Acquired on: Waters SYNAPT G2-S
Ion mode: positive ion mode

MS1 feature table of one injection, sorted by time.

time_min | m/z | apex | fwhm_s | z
11.42 | 504.683 | 4.3e2 | 2 | -
11.42 | 228.268 | 3.5e2 | 7 | -
11.42 | 149.025 | 3.0e2 | 2 | -
11.42 | 279.232 | 4.6e2 | 8 | -
11.42 | 471.322 | 4.5e2 | 2 | -
11.42 | 622.795 | 3.0e2 | 3 | -
11.42 | 200.200 | 3.9e2 | 4 | -
11.44 | 768.132 | 4.6e2 | 2 | -
11.44 | 929.719 | 3.1e2 | 2 | -
11.44 | 310.239 | 2.4e2 | 3 | -
11.44 | 346.311 | 3.4e2 | 2 | -
11.44 | 319.228 | 2.7e2 | 3 | -
11.45 | 604.602 | 4.9e2 | 5 | -
11.45 | 350.255 | 3.0e2 | 2 | -
11.45 | 383.329 | 2.7e2 | 1 | -
11.45 | 354.289 | 3.6e2 | 2 | -
11.45 | 928.706 | 2.8e2 | 4 | -
11.45 | 730.936 | 2.3e2 | 1 | -
11.46 | 266.211 | 2.4e2 | 1 | -
11.46 | 301.287 | 4.3e2 | 1 | -
11.46 | 435.250 | 2.8e2 | 2 | -
11.46 | 790.566 | 2.7e2 | 2 | -
11.46 | 327.078 | 5.5e2 | 3 | -
11.46 | 343.295 | 4.4e2 | 2 | -
11.46 | 285.290 | 4.2e2 | 2 | -
11.46 | 341.093 | 3.2e2 | 3 | -
11.47 | 606.545 | 4.4e2 | 4 | -
11.47 | 337.105 | 4.8e2 | 4 | -
11.47 | 330.320 | 4.1e2 | 3 | -
11.47 | 308.208 | 2.4e2 | 4 | -
11.47 | 241.235 | 2.5e2 | 4 | -
11.48 | 1034.384 | 3.5e2 | 5 | -
11.48 | 471.317 | 3.2e2 | 3 | -
11.48 | 1042.343 | 2.3e2 | 1 | -
11.48 | 604.608 | 3.6e2 | 2 | -
11.49 | 471.325 | 4.3e2 | 2 | -
11.49 | 516.183 | 2.9e2 | 5 | -
11.49 | 517.697 | 4.6e2 | 2 | -
11.49 | 258.277 | 4.2e2 | 2 | -
11.49 | 301.283 | 3.9e2 | 1 | -
11.49 | 310.235 | 3.1e2 | 4 | -
11.49 | 623.295 | 2.4e2 | 11 | -
11.49 | 371.163 | 4.9e2 | 4 | -
11.49 | 503.275 | 3.1e2 | 1 | -
11.50 | 515.680 | 5.1e2 | 1 | -
11.50 | 1030.345 | 3.3e2 | 6 | -
11.50 | 332.332 | 2.8e2 | 2 | -
11.50 | 604.597 | 3.6e2 | 1 | -
11.50 | 607.555 | 3.4e2 | 10 | -
11.50 | 605.606 | 3.0e2 | 2 | -
11.50 | 59.061 | 2.5e2 | 11 | -
11.51 | 518.195 | 3.6e2 | 2 | -
11.51 | 321.242 | 3.0e2 | 4 | -
11.51 | 461.318 | 2.7e2 | 1 | -
11.51 | 529.659 | 2.4e2 | 1 | -
11.51 | 266.209 | 2.3e2 | 11 | -
11.51 | 124.088 | 3.9e2 | 3 | -
11.51 | 319.224 | 3.5e2 | 1 | -
11.51 | 359.238 | 2.7e2 | 2 | -
11.51 | 383.330 | 2.5e2 | 3 | -
11.51 | 325.215 | 2.5e2 | 3 | -
11.51 | 1042.364 | 2.3e2 | 2 | -
11.51 | 483.180 | 4.1e2 | 1 | -
11.51 | 539.347 | 3.8e2 | 10 | -
11.52 | 1030.356 | 5.2e2 | 14 | 1
11.52 | 187.145 | 2.7e2 | 5 | -
11.52 | 283.263 | 4.0e2 | 8 | -
11.52 | 382.259 | 2.7e2 | 2 | -
11.53 | 427.286 | 2.4e2 | 3 | -
11.53 | 928.708 | 3.2e2 | 4 | -
11.53 | 381.257 | 3.0e2 | 2 | -
11.53 | 281.245 | 2.8e2 | 6 | -
11.53 | 1008.360 | 3.4e2 | 2 | -
11.54 | 467.206 | 5.2e2 | 8 | -
11.54 | 769.128 | 3.3e2 | 5 | -
11.54 | 321.239 | 2.8e2 | 3 | -
11.54 | 411.304 | 4.5e2 | 2 | -
11.54 | 332.333 | 2.9e2 | 6 | -
11.54 | 385.567 | 2.5e2 | 3 | -
11.54 | 629.547 | 2.5e2 | 2 | -
11.55 | 354.282 | 3.7e2 | 3 | -
11.55 | 200.202 | 3.6e2 | 5 | -
11.55 | 569.297 | 3.1e2 | 6 | -
11.55 | 228.269 | 2.6e2 | 11 | -
11.55 | 520.341 | 2.6e2 | 5 | -
11.56 | 1022.383 | 5.6e2 | 2 | -
11.56 | 385.066 | 4.0e2 | 2 | -
11.56 | 136.062 | 2.7e2 | 5 | -
11.56 | 327.234 | 2.4e2 | 6 | -
11.56 | 279.231 | 5.0e2 | 9 | -
11.56 | 339.158 | 4.1e2 | 8 | -
11.56 | 139.124 | 2.7e2 | 2 | -
11.56 | 887.559 | 2.7e2 | 6 | -
11.57 | 279.233 | 4.4e2 | 4 | -
11.57 | 403.321 | 4.1e2 | 15 | -
11.57 | 171.150 | 3.6e2 | 6 | -
11.57 | 569.304 | 2.9e2 | 11 | -
11.57 | 1042.352 | 3.7e2 | 3 | -
11.57 | 480.278 | 3.6e2 | 6 | -
11.57 | 399.177 | 3.2e2 | 4 | -
